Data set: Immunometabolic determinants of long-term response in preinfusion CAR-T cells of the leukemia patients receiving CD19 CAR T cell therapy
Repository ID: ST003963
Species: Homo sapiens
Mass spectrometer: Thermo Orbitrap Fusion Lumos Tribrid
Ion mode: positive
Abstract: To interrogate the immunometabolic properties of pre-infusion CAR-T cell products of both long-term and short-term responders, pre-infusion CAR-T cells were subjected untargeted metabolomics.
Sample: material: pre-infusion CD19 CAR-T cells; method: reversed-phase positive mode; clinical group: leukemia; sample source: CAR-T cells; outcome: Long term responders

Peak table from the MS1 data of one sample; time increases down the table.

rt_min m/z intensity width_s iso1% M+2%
0.05 114.0733 5.0e5 5 - -
0.05 139.9821 1.5e6 18 - -
0.05 129.0909 1.2e6 2 - -
0.05 177.0399 5.4e5 14 - -
0.05 130.0079 5.2e5 5 - -
0.05 191.0555 2.8e5 9 - -
0.05 116.1069 2.3e5 48 - -
0.05 167.9770 2.0e5 15 - -
0.06 164.0566 4.2e5 37 - -
0.06 147.1129 4.0e5 31 - -
0.06 177.9562 1.6e5 47 - -
0.07 124.0523 6.5e5 4 - -
0.07 114.0548 5.9e5 4 - -
0.07 138.9859 1.5e5 37 - -
0.08 157.1223 9.7e5 21 11 9
0.08 169.1223 6.3e5 42 - -
0.08 129.0546 3.4e5 18 - -
0.08 116.0526 2.3e5 36 - -
0.09 123.0553 1.1e6 4 - -
0.09 113.0597 8.3e5 21 9 19
0.09 168.0549 1.6e5 26 - -
0.09 163.1117 1.6e5 35 - -
0.10 131.1178 1.4e6 5 - -
0.10 113.1073 1.4e6 5 - -
0.10 137.1324 1.1e6 5 - -
0.10 127.0753 9.3e5 9 8 17
0.10 113.0345 8.1e5 5 - -
0.10 151.0242 6.1e5 23 - -
0.10 169.0346 5.7e5 37 - -
0.10 142.0499 3.4e5 48 - -
0.11 139.1117 9.5e5 6 - -
0.11 125.0597 8.4e5 30 12 -
0.11 268.9784 7.3e5 50 - -
0.11 118.9426 6.1e5 49 - -
0.11 131.0522 6.0e5 8 - -
0.11 140.0705 1.9e5 8 - -
0.11 171.0652 1.7e5 44 - -
0.12 136.9708 2.8e5 11 - -
0.12 165.1273 2.7e5 33 - -
0.13 171.1379 1.0e6 27 - -
0.13 129.0658 7.7e5 20 - -
0.13 149.0598 6.7e5 20 13 -
0.13 157.0859 4.4e5 45 - -
0.13 141.0546 4.3e5 50 - -
0.13 178.2861 2.5e5 8 - -
0.13 135.0552 1.5e5 46 - -
0.14 114.0549 8.5e5 4 - -
0.14 141.0910 8.2e5 30 - -
0.14 127.0502 4.5e5 49 - -
0.14 138.9688 3.1e5 10 - -
0.14 150.0445 2.3e5 31 - -
0.14 137.0790 2.0e5 48 - -
0.14 165.0546 1.9e5 18 - -
0.14 114.0297 1.5e5 38 - -
0.15 127.0866 7.8e5 14 - -
0.15 108.0444 2.2e5 43 - -
0.15 131.0702 1.5e5 26 - -
0.15 159.0837 1.5e5 35 - -
0.16 139.0753 1.0e6 15 - -
0.16 115.0501 7.2e5 14 - -
0.16 127.0390 7.2e5 12 - -
0.16 447.1180 4.8e5 48 - -
0.16 536.1653 4.3e5 47 - -
0.16 183.1017 3.2e5 48 - -
0.16 179.1432 3.1e5 21 - -
0.16 145.0608 2.8e5 47 - -
0.16 268.1041 2.5e5 47 - -
0.16 156.0655 2.5e5 48 - -
0.16 463.1469 1.6e5 25 - -
0.17 113.1072 1.2e6 3 - -
0.17 114.0549 8.6e5 4 - -
0.17 167.1066 8.0e5 44 11 -
0.17 153.0911 7.8e5 44 - -
0.17 155.0815 6.0e5 49 - -
0.17 123.1168 5.9e5 8 - -
0.17 155.0703 4.5e5 48 - -
0.17 131.0815 4.1e5 30 - -
0.17 116.0705 3.9e5 49 - -
0.17 125.0363 3.7e5 7 - -
0.17 122.0600 2.5e5 48 - -
0.17 161.0920 1.9e5 48 - -
0.18 130.0498 7.5e5 11 - -
0.18 165.0910 4.1e5 46 - -
0.18 163.1328 1.8e5 34 - -
0.18 199.1329 1.7e5 44 - -
0.19 124.0523 1.3e6 7 - -
0.19 139.1117 8.6e5 7 - -
0.19 115.0753 8.3e5 5 - -
0.19 171.0764 5.9e5 49 - -
0.19 213.1849 2.3e5 31 - -
0.19 151.0502 2.2e5 36 - -
0.20 137.1324 1.1e6 5 - -
0.20 113.1072 1.1e6 6 - -
0.20 171.1015 3.8e5 45 - -
0.20 183.1381 3.6e5 40 - -
0.21 141.0658 9.8e5 13 - -
0.21 157.0972 4.9e5 49 - -
0.21 128.0706 3.4e5 47 - -
0.21 185.1173 2.8e5 44 - -
0.21 310.1146 1.5e5 40 - -
0.22 124.0393 7.2e5 11 - -
0.22 155.1067 6.9e5 35 - -
0.22 111.0552 5.7e5 19 - -
0.22 143.0703 4.8e5 43 - -
0.22 138.0549 3.4e5 47 - -
0.22 112.0392 3.1e5 49 - -
0.22 160.0605 2.2e5 43 - -
0.22 138.0661 2.1e5 15 - -
0.23 145.0680 6.6e5 48 - -
0.23 185.1537 6.4e5 44 - -
0.23 113.0233 4.2e5 48 - -
0.23 257.1932 2.6e5 20 - -
0.23 227.2007 2.3e5 40 - -
0.23 154.1308 2.0e5 44 - -
0.24 139.0501 5.2e5 25 13 -
0.25 114.0549 8.5e5 5 - -
0.25 131.0523 5.7e5 14 - -
0.25 115.0865 5.6e5 14 - -
0.25 157.0608 3.9e5 48 - -
0.25 185.0810 1.5e5 37 - -
0.26 126.0549 6.4e5 22 - -
0.26 115.0753 6.3e5 29 - -
0.26 197.1536 5.5e5 47 - -
0.26 169.0859 4.9e5 49 - -
0.27 137.1324 1.1e6 4 - -
0.27 144.0656 3.7e5 49 - -
0.27 136.9531 3.0e5 48 - -
0.28 141.0658 1.1e6 36 - -
0.28 127.0753 7.2e5 4 - -
0.28 113.0709 5.8e5 48 - -
0.28 129.1022 4.8e5 50 - -
0.28 169.0607 2.5e5 48 - -
0.28 121.0841 1.9e5 33 - -
0.29 195.1380 5.6e5 48 - -
0.29 181.1588 4.9e5 48 - -
0.29 462.1467 3.5e5 46 - -
0.29 537.1660 2.3e5 46 - -
0.30 181.1224 3.9e5 44 - -
0.31 113.1072 8.3e5 2 - -
0.31 213.1485 2.5e5 50 - -
0.31 211.1329 2.3e5 47 - -
0.31 138.0661 2.3e5 14 - -
0.31 269.9778 2.0e5 41 - -
0.31 175.1077 1.6e5 47 - -
0.32 130.0498 8.3e5 13 - -
0.32 124.0393 7.3e5 11 - -
0.32 135.9453 7.2e5 10 - -
0.32 123.1168 4.6e5 3 - -
0.32 137.0709 2.3e5 47 - -
0.32 158.0812 2.0e5 49 - -
0.33 610.1838 2.3e5 47 58 46
0.35 129.0546 2.9e5 30 - -
0.36 135.9452 6.3e5 2 - -
0.36 132.0655 5.6e5 47 - -
0.36 123.1168 4.5e5 9 - -
0.37 171.1491 2.6e5 48 - -
0.38 111.0552 4.8e5 3 - -
0.38 173.0920 4.2e5 49 - -
0.39 129.0658 7.1e5 2 - -
0.39 170.0811 4.8e5 48 - -
0.39 167.0895 2.4e5 41 - -
0.39 117.0546 2.2e5 47 - -
0.39 140.0705 2.2e5 22 - -
0.39 169.0971 2.0e5 41 - -
0.42 255.1775 1.7e5 47 - -
0.43 241.1983 1.2e6 48 - -
0.43 137.1324 1.1e6 12 - -
0.43 114.0549 7.9e5 11 - -
0.43 124.0586 1.8e5 43 - -
0.43 174.0761 1.7e5 49 - -
0.43 577.1262 1.6e5 42 - -
0.44 127.0753 5.5e5 5 - -
0.45 538.1637 1.7e5 17 - -
0.46 159.0652 2.0e5 47 - -
0.47 390.1120 1.7e5 29 - -
0.49 125.0710 4.0e5 47 - -
0.49 153.0659 3.1e5 47 - -
0.49 128.0342 1.7e5 48 - -
0.50 113.9636 1.4e6 4 - -
0.50 113.1072 1.0e6 12 - -
0.50 129.0658 6.9e5 11 - -
0.50 139.1117 6.3e5 25 - -
0.50 126.0549 6.2e5 8 - -
0.50 115.0865 5.8e5 19 - -
0.50 139.0501 5.5e5 15 - -
0.50 145.0972 3.2e5 48 - -
0.50 183.0766 2.2e5 47 - -
0.51 139.9821 1.0e6 13 - -
0.51 329.0053 5.9e5 48 - -
0.51 109.1011 5.7e5 24 11 -
0.51 125.0363 5.4e5 21 - -
0.51 126.1365 1.7e5 44 - -
0.54 135.9453 7.4e5 12 - -
0.54 138.0659 2.1e5 3 - -
0.55 125.0363 5.6e5 7 - -
0.55 143.0339 2.7e5 45 - -
0.56 187.1078 3.4e5 47 - -
0.56 110.0600 2.5e5 47 - -
0.56 224.0683 1.9e5 20 - -
0.56 167.0815 1.9e5 40 - -
